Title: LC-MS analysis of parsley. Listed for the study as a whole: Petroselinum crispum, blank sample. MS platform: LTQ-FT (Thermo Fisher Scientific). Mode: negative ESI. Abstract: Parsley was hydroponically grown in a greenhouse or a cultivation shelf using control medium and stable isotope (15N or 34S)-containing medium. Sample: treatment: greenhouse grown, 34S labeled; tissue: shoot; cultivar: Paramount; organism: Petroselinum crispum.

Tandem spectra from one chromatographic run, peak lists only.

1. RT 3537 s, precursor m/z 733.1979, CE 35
{"ms2": [[535.5035, 11], [544.9844, 10], [606.2875, 10], [642.0929, 10], [672.1860, 8], [688.4238, 38], [689.2169, 100], [710.3580, 10], [714.6771, 17], [715.6776, 8]]}

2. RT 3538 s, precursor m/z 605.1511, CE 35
{"ms2": [[269.0483, 100], [311.0879, 5], [443.2191, 6], [473.1013, 32], [545.1608, 33], [563.2115, 73]]}

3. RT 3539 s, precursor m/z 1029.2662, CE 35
{"ms2": [[985.4570, 7], [986.1328, 100]]}

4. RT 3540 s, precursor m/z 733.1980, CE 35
{"ms2": [[545.2693, 9], [647.1804, 10], [668.6787, 8], [671.2525, 12], [686.2631, 9], [688.1472, 11], [689.2528, 100], [690.0761, 8], [714.3304, 19], [715.4470, 9]]}

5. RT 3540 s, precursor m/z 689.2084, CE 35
{"ms2": [[587.2156, 100], [605.2051, 7]]}

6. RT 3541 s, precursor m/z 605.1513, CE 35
{"ms2": [[269.0797, 100], [311.1813, 5], [443.3245, 5], [473.2078, 36], [545.1985, 38], [563.1973, 77]]}

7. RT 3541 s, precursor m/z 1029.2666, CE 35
{"ms2": [[986.0740, 100]]}

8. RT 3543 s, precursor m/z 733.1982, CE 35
{"ms2": [[494.9039, 9], [545.0361, 15], [545.8870, 10], [587.1308, 14], [643.2205, 19], [652.7398, 7], [673.3486, 23], [686.9001, 17], [689.0454, 100], [714.4201, 16]]}

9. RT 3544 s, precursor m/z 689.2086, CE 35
{"ms2": [[587.1930, 100], [605.3358, 6]]}

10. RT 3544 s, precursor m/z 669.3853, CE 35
{"ms2": [[461.3414, 14], [507.3562, 100]]}

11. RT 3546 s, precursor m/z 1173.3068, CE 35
{"ms2": [[469.0551, 6], [1129.2352, 100]]}

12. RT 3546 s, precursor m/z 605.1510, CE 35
{"ms2": [[269.1022, 100], [443.1740, 6], [473.2095, 32], [545.1652, 33], [563.1287, 60]]}

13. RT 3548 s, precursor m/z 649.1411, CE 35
{"ms2": [[417.1796, 6], [589.1431, 8], [604.7211, 28], [605.3240, 100], [617.3008, 5], [630.1952, 18], [631.1514, 11]]}

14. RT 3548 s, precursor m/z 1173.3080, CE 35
{"ms2": [[469.1275, 5], [1129.1848, 100]]}

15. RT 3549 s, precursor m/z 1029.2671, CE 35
{"ms2": [[985.6487, 42], [986.3015, 100], [1012.1143, 4]]}

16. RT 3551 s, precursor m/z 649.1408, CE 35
{"ms2": [[589.1428, 4], [605.1448, 100], [630.1349, 7], [631.2370, 5]]}

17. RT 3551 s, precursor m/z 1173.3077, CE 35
{"ms2": [[1129.1969, 100]]}

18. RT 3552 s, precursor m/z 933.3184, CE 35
{"ms2": [[397.1411, 5], [415.1614, 8], [623.0520, 5], [739.3252, 7], [757.3181, 100], [771.2521, 5], [799.2191, 57], [889.2651, 8]]}

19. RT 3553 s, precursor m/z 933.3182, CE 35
{"ms2": [[397.2012, 6], [415.2827, 10], [623.2366, 5], [739.4380, 6], [757.2544, 100], [799.1356, 57], [889.2087, 9]]}

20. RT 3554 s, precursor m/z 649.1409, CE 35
{"ms2": [[546.4177, 4], [605.2811, 100], [631.3534, 5]]}

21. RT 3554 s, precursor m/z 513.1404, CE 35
{"ms2": [[163.0764, 48], [325.2161, 5], [349.1461, 100], [367.1434, 21], [409.2323, 12], [469.2168, 48]]}

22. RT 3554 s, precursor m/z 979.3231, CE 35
{"ms2": [[433.3086, 57], [487.2229, 43], [657.3724, 56], [747.0852, 44], [837.3176, 50], [935.1991, 41], [947.5201, 49], [949.2407, 45], [959.3831, 46], [961.2752, 100]]}

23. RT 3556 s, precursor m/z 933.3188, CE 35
{"ms2": [[397.2527, 5], [415.3099, 7], [623.1544, 4], [739.3009, 5], [757.2723, 100], [771.3412, 4], [799.1148, 54], [889.1993, 11]]}

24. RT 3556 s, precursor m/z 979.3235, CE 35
{"ms2": [[550.9632, 49], [587.3571, 62], [609.3051, 69], [619.1998, 52], [746.3702, 38], [754.5529, 47], [755.4610, 59], [785.1459, 40], [813.2729, 100], [961.2470, 40]]}

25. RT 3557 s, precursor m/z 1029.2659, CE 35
{"ms2": [[985.0667, 100]]}

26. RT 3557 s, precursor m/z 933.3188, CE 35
{"ms2": [[415.2832, 5], [416.2509, 5], [624.2964, 5], [740.2648, 7], [757.2330, 31], [758.2930, 100], [772.3018, 6], [799.3135, 20], [800.3007, 43], [890.4299, 9]]}

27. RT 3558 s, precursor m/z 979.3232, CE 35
{"ms2": [[545.5057, 38], [643.5615, 66], [775.1143, 83], [784.1505, 41], [838.6436, 100], [855.4860, 34], [892.7212, 85], [903.2611, 44], [949.3472, 66], [961.5576, 82]]}

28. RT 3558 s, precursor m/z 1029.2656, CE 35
{"ms2": [[984.6074, 17], [985.2266, 100]]}

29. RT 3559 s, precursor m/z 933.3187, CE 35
{"ms2": [[416.2047, 5], [623.2748, 6], [624.2516, 4], [740.3758, 4], [757.3211, 37], [758.3056, 100], [772.2374, 4], [799.1736, 13], [800.1830, 56], [890.3884, 10]]}

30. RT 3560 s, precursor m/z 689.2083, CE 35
{"ms2": [[545.1888, 14], [587.2044, 86], [629.3031, 13], [647.1595, 100]]}

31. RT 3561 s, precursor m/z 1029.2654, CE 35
{"ms2": [[985.1453, 100]]}

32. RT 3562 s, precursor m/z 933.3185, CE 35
{"ms2": [[397.1623, 5], [415.1957, 8], [416.2872, 6], [624.1824, 4], [740.3556, 8], [757.4681, 42], [758.3669, 100], [799.3365, 20], [800.2956, 56], [890.3815, 11]]}

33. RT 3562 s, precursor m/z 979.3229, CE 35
{"ms2": [[453.4417, 11], [816.1076, 23], [836.2870, 17], [893.4810, 20], [918.5225, 13], [935.9293, 26], [937.0551, 9], [949.1912, 28], [952.3606, 13], [962.3358, 100]]}

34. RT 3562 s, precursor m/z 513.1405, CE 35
{"ms2": [[163.0216, 55], [211.1001, 12], [325.1625, 7], [349.1225, 100], [367.1710, 10], [409.1987, 6], [469.1907, 41]]}

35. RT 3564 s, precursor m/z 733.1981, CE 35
{"ms2": [[642.5912, 41], [643.4576, 39], [647.1283, 63], [672.5762, 52], [685.0091, 52], [686.7751, 72], [689.1451, 100], [711.1496, 52], [714.0533, 45], [715.2099, 47]]}

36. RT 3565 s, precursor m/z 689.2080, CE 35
{"ms2": [[545.2767, 14], [546.2925, 5], [587.2365, 74], [588.2192, 26], [629.2696, 11], [647.2048, 100], [648.1713, 33]]}

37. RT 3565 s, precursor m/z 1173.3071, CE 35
{"ms2": [[1129.6184, 30], [1130.2568, 100]]}

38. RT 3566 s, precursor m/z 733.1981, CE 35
{"ms2": [[587.3564, 17], [589.3568, 14], [639.1672, 13], [642.9438, 30], [647.3591, 16], [687.1394, 26], [688.2879, 13], [689.3478, 100], [715.1011, 34], [716.0787, 13]]}

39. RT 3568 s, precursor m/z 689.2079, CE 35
{"ms2": [[545.2181, 13], [546.2187, 5], [587.2319, 77], [588.2686, 25], [629.2340, 12], [630.3055, 5], [647.1893, 100], [648.1862, 37]]}

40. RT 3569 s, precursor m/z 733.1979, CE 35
{"ms2": [[438.2905, 24], [549.3002, 32], [647.1746, 25], [670.3654, 38], [686.9775, 30], [688.7518, 25], [689.4225, 100], [691.2903, 23], [710.8024, 20], [714.5980, 35]]}

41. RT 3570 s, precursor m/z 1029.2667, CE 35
{"ms2": [[984.8842, 9], [986.1661, 100]]}

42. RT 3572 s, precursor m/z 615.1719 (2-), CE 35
{"ms2": [[307.2053, 14], [427.3129, 22], [451.2206, 8], [469.2640, 52], [471.1733, 100], [513.1544, 19], [542.2294, 8], [553.2315, 13], [564.1788, 7], [761.1786, 12]]}

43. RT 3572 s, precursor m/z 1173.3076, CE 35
{"ms2": [[1129.1677, 100]]}

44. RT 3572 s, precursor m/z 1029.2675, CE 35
{"ms2": [[985.1610, 15], [986.2239, 100]]}

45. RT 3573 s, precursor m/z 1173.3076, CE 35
{"ms2": [[1130.1807, 100]]}

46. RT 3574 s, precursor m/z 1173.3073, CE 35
{"ms2": [[1087.0612, 4], [1128.6809, 15], [1129.3147, 100]]}

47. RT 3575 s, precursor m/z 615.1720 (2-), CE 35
{"ms2": [[307.1840, 17], [427.2122, 32], [451.1659, 15], [469.1440, 77], [471.2515, 100], [513.2236, 19], [542.1750, 19], [553.2155, 14], [717.2206, 16], [761.2249, 21]]}

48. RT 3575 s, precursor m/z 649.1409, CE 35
{"ms2": [[546.2468, 6], [605.1074, 100], [631.3159, 4]]}

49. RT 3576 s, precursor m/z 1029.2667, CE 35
{"ms2": [[985.0667, 8], [986.0997, 100]]}

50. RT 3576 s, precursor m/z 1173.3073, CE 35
{"ms2": [[1130.0637, 100]]}

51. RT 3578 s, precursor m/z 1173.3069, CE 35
{"ms2": [[1129.1431, 100]]}

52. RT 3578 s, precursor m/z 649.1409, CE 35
{"ms2": [[546.1851, 5], [588.1802, 4], [605.1558, 100], [616.4844, 4]]}

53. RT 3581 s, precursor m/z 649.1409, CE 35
{"ms2": [[604.6226, 11], [605.2407, 100], [631.2486, 4]]}

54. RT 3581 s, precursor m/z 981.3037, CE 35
{"ms2": [[435.2332, 25], [509.1444, 25], [529.4963, 31], [673.0048, 32], [697.0280, 27], [863.2809, 38], [894.2540, 100], [894.8652, 37], [921.4796, 49], [937.3413, 25]]}

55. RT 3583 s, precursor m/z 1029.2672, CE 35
{"ms2": [[659.0829, 4], [984.5261, 6], [985.2595, 100]]}

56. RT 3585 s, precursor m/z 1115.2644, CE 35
{"ms2": [[1027.1342, 100], [1028.8623, 5], [1071.1014, 11]]}

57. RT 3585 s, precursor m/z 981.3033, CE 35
{"ms2": [[435.1065, 27], [509.2397, 34], [536.9688, 34], [563.3128, 92], [605.2119, 51], [723.9602, 19], [749.6373, 25], [894.2604, 100], [921.1062, 21], [962.6080, 22]]}

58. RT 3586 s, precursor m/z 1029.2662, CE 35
{"ms2": [[985.1035, 100]]}

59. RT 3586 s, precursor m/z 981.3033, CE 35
{"ms2": [[518.4710, 22], [674.3596, 26], [680.4504, 24], [779.3171, 42], [813.6354, 31], [851.4534, 41], [877.3094, 25], [884.4648, 100], [895.5704, 37], [964.4611, 31]]}

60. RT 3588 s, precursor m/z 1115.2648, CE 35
{"ms2": [[1027.0977, 100], [1029.0005, 5], [1071.1617, 15]]}
